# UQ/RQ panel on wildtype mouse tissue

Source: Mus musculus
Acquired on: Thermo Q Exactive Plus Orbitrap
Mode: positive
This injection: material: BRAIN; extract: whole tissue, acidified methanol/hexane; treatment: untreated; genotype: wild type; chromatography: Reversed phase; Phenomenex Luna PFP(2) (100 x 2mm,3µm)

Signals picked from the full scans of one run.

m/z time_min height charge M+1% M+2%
894.477 11.18 2.0e4 - - -
817.560 11.19 3.3e4 - - -
821.577 11.19 2.7e4 - - -
822.602 11.19 3.0e4 - - -
845.541 11.20 2.8e4 - - -
900.540 11.20 2.4e4 - - -
773.548 11.20 5.8e4 - - -
795.561 11.20 3.1e4 - - -
798.556 11.20 5.4e4 - - -
821.596 11.20 2.5e4 - - -
831.576 11.21 3.2e4 - - -
852.473 11.21 2.4e4 - - -
902.594 11.21 5.0e4 - - -
718.545 11.21 4.4e4 - - -
877.570 11.22 3.1e4 - - -
845.543 11.22 2.6e4 - - -
801.552 11.22 2.2e4 - - -
719.558 11.22 2.1e4 - - -
857.522 11.22 2.0e4 - - -
852.489 11.22 2.5e4 - - -
829.560 11.23 2.7e4 - - -
900.548 11.23 2.0e4 - - -
862.526 11.23 4.2e4 - - -
821.590 11.24 2.7e4 - - -
761.877 11.24 2.1e4 - - -
771.519 11.24 2.6e4 - - -
851.467 11.24 2.8e4 - - -
903.571 11.24 2.2e4 - - -
798.550 11.25 5.8e4 - - -
851.488 11.25 2.6e4 - - -
830.578 11.25 5.6e4 - - -
900.542 11.25 1.9e4 - - -
902.569 11.26 4.5e4 - - -
760.216 11.26 2.1e4 - - -
773.547 11.26 5.3e4 - - -
817.571 11.26 2.8e4 - - -
800.546 11.26 2.4e4 - - -
903.596 11.26 2.6e4 - - -
821.600 11.26 2.5e4 - - -
926.515 11.26 2.1e4 - - -
883.522 11.27 3.5e4 - - -
822.602 11.27 3.5e4 - - -
852.476 11.27 2.9e4 - - -
844.537 11.27 4.5e4 - - -
798.546 11.28 5.5e4 1 50 -
819.592 11.28 4.0e4 - - -
851.466 11.28 3.2e4 - - -
826.565 11.28 2.8e4 - - -
863.530 11.28 2.7e4 - - -
831.558 11.28 2.3e4 - - -
855.565 11.28 2.2e4 - - -
856.505 11.28 3.0e4 1 83 -
853.490 11.28 2.1e4 - - -
893.477 11.28 2.3e4 - - -
877.564 11.29 3.3e4 - - -
771.528 11.29 2.4e4 - - -
815.532 11.29 2.2e4 - - -
845.533 11.30 2.5e4 - - -
906.601 11.30 2.5e4 - - -
908.524 11.30 2.0e4 - - -
868.593 11.30 2.0e4 - - -
829.554 11.31 2.7e4 - - -
903.573 11.31 2.6e4 - - -
872.560 11.31 2.0e4 - - -
826.568 11.31 2.0e4 - - -
655.566 11.31 4.1e4 - - -
829.564 11.31 2.6e4 - - -
912.558 11.31 2.0e4 - - -
906.624 11.31 2.9e4 - - -
798.557 11.31 6.1e4 - - -
831.576 11.32 2.8e4 - - -
800.536 11.32 2.5e4 - - -
907.525 11.32 2.4e4 - - -
856.499 11.32 2.8e4 - - -
817.562 11.32 2.5e4 - - -
863.537 11.32 2.5e4 - - -
822.606 11.32 3.4e4 - - -
846.489 11.32 2.1e4 - - -
908.514 11.32 2.3e4 - - -
852.496 11.32 2.3e4 - - -
799.552 11.33 2.8e4 - - -
829.550 11.33 2.5e4 - - -
717.532 11.34 3.1e4 - - -
907.510 11.34 2.1e4 - - -
862.530 11.34 3.8e4 - - -
829.561 11.34 3.1e4 - - -
855.570 11.34 2.6e4 - - -
845.536 11.35 2.3e4 - - -
830.556 11.35 4.6e4 - - -
856.562 11.35 2.1e4 - - -
760.216 11.35 2.1e4 - - -
798.556 11.36 6.0e4 - - -
773.547 11.36 5.2e4 - - -
800.532 11.36 2.6e4 - - -
830.577 11.36 5.1e4 - - -
773.579 11.36 4.8e4 - - -
851.488 11.36 2.5e4 - - -
817.572 11.36 2.5e4 - - -
847.494 11.36 2.0e4 - - -
770.559 11.37 4.6e4 - - -
